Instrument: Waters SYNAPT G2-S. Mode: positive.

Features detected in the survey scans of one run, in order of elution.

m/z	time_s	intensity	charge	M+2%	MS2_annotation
150.092	99	2.1e4	-	-
180.102	99	5.5e3	-	-
339.069	99	3.7e3	-	-
167.057	102	1.8e5	-	-	C6H7N4O2+
367.149	102	4.0e4	-	-	C17H23N2O7+
249.085	102	2.2e4	-	-
227.103	102	1.7e4	-	-
288.144	102	1.4e4	-	-
223.106	102	1.2e4	-	-
110.035	102	8.9e3	-	-
171.088	102	6.6e3	-	-
152.033	102	5.7e3	-	-
194.104	102	4.3e3	-	-
160.097	102	3.4e3	-	-
178.123	102	3.4e3	-	-
120.081	107	2.0e5	-	-	C8H10N+
290.160	107	1.0e5	1	-
256.118	107	6.1e4	-	-
184.097	107	2.9e4	-	-
166.087	107	2.8e4	-	-
181.097	107	2.1e4	-	-
163.087	107	1.4e4	-	-
231.084	107	1.3e4	-	-
325.053	107	1.2e4	-	-
291.095	107	9.8e3	-	-
417.100	107	9.6e3	-	-
127.039	107	9.1e3	-	-
138.092	107	8.7e3	-	-
124.040	107	8.7e3	-	-
118.087	107	6.8e3	-	-
224.091	107	6.5e3	-	-
124.076	107	5.7e3	-	-
243.084	107	5.0e3	-	-
169.097	107	4.2e3	-	-
182.079	111	3.2e4	-	-
327.068	111	2.8e4	1	-
367.063	111	1.9e4	-	-
171.064	111	1.5e4	-	-
170.080	111	1.4e4	-	-
274.165	111	1.4e4	-	-
221.092	111	1.2e4	-	-
279.134	111	1.0e4	-	-
164.107	111	9.1e3	-	-
175.087	111	9.1e3	-	-
208.097	111	9.0e3	-	-
183.077	111	7.2e3	-	-
254.102	111	6.7e3	-	-
116.071	111	6.6e3	-	-
196.097	111	6.6e3	-	-
129.055	111	6.2e3	-	-
213.075	111	6.2e3	-	-
353.085	111	6.1e3	-	-
253.069	111	6.1e3	-	-
209.093	111	5.7e3	-	-
311.073	111	5.2e3	-	-
194.118	111	4.9e3	-	-
234.076	111	4.4e3	-	-
240.123	111	4.3e3	-	-
178.087	111	4.3e3	-	-
346.222	111	4.1e3	-	-
212.091	111	4.1e3	-	-
241.119	111	3.6e3	-	-
100.076	111	3.5e3	-	-
264.086	111	2.9e3	-	-
197.067	116	1.1e5	-	-
126.092	116	6.2e4	-	-
201.124	116	3.1e4	-	-
314.159	116	2.4e4	-	-
209.128	116	1.7e4	-	-
265.118	116	1.7e4	-	-
255.134	116	1.6e4	-	-
137.060	116	1.3e4	-	-
132.045	116	1.2e4	-	-
286.140	116	1.2e4	-	-
130.050	116	9.2e3	-	-
229.119	116	8.6e3	-	-
134.061	116	8.6e3	-	-
148.112	116	8.6e3	-	-
238.107	116	8.4e3	-	-
369.081	116	7.5e3	-	-
237.124	116	7.1e3	-	-
156.077	116	6.8e3	-	-
154.087	116	6.1e3	-	-
195.113	116	5.5e3	-	-
250.108	116	5.4e3	-	-
178.050	116	5.1e3	-	-
222.075	116	4.9e3	-	-
151.087	116	4.9e3	-	-
155.071	116	4.9e3	-	-
267.134	116	4.7e3	-	-
263.103	116	4.2e3	-	-
227.090	116	4.2e3	-	-
222.113	116	3.9e3	-	-
268.117	116	3.7e3	-	-
206.081	116	3.6e3	-	-
225.124	116	3.6e3	-	-
206.118	116	3.5e3	-	-
266.102	116	3.4e3	-	-
224.128	116	3.2e3	-	-
453.100	116	3.1e3	-	-
292.118	116	3.1e3	-	-
413.106	116	3.0e3	-	-
316.175	119	2.2e5	-	-
211.058	119	2.0e5	-	-
181.072	119	1.7e5	-	-
188.071	119	1.3e5	-	-	C11H10NO2+
146.061	119	6.3e4	-	-
302.196	119	4.7e4	1	-
151.039	119	4.1e4	-	-
344.206	119	2.6e4	-	-
136.062	119	2.3e4	-	-
325.089	119	2.3e4	-	-
118.066	119	2.0e4	-	-
281.149	119	1.7e4	-	-
197.092	119	1.6e4	-	-
235.108	119	1.5e4	-	-
153.055	119	1.4e4	-	-
205.097	119	1.4e4	-	-
190.087	119	1.3e4	-	-
213.123	119	1.2e4	-	-
176.071	119	1.1e4	-	-
352.102	119	9.5e3	-	-
255.084	119	8.9e3	-	-
174.092	119	8.3e3	-	-
245.099	119	8.2e3	-	-
223.059	119	7.8e3	-	-
136.040	119	7.6e3	-	-
399.126	119	6.5e3	1	-
367.099	119	6.3e3	-	-
308.123	119	6.3e3	-	-
204.066	119	6.2e3	-	-
567.129	119	6.0e3	-	-
210.113	119	6.0e3	-	-
167.070	119	6.0e3	-	-
125.060	119	5.8e3	-	-
198.113	119	5.7e3	-	-
383.094	119	5.6e3	-	-
273.059	119	5.3e3	-	-
183.113	119	5.2e3	-	-
225.074	119	5.0e3	-	-
253.116	119	5.0e3	-	-
229.068	119	4.9e3	-	-
262.108	119	4.9e3	-	-
257.100	119	4.9e3	-	-
163.039	119	4.7e3	-	-
258.077	119	4.5e3	-	-
269.149	119	4.2e3	-	-
366.118	119	4.2e3	-	-
437.105	119	4.0e3	-	-
227.139	119	3.9e3	-	-
234.113	119	3.8e3	-	-
236.128	119	3.5e3	-	-
290.101	119	3.5e3	-	-
160.076	119	3.5e3	-	-
207.065	119	3.5e3	-	-
111.045	119	3.5e3	-	-
218.081	119	3.2e3	-	-
216.103	119	3.1e3	-	-
187.108	119	3.0e3	-	-
396.128	119	3.0e3	-	-
251.101	119	2.9e3	-	-
162.056	123	4.4e4	-	-
338.087	123	4.2e4	-	-
395.094	123	3.2e4	-	-
288.181	123	2.4e4	-	-
309.142	123	2.3e4	-	-
261.124	123	1.5e4	-	-
295.128	123	1.4e4	-	-
333.115	123	1.3e4	-	-
239.090	123	1.1e4	-	-
143.071	123	1.0e4	-	-
195.065	123	7.0e3	-	-
252.085	123	6.4e3	-	-
283.078	123	6.3e3	-	-
425.142	123	6.2e3	1	-
325.126	123	5.5e3	-	-
194.081	123	5.4e3	-	-
423.089	123	5.4e3	-	-
326.160	123	5.3e3	-	-
236.091	123	5.3e3	-	-
295.165	123	4.6e3	-	-
371.095	123	4.4e3	-	-
385.146	123	4.0e3	-	-
215.090	123	4.0e3	-	-
439.120	123	3.9e3	-	-
232.096	123	3.8e3	-	-
251.090	123	3.8e3	-	-
181.049	123	3.4e3	-	-
335.071	123	3.4e3	-	-
411.126	123	3.3e3	-	-
382.113	123	3.2e3	-	-
306.135	123	3.1e3	-	-
452.156	123	3.1e3	-	-
278.102	123	3.0e3	-	-
363.068	123	2.9e3	-	-
151.076	123	2.9e3	-	-
369.116	123	2.9e3	-	-
197.129	128	3.8e4	-	-
393.078	128	3.6e4	-	-
144.081	128	2.1e4	-	-
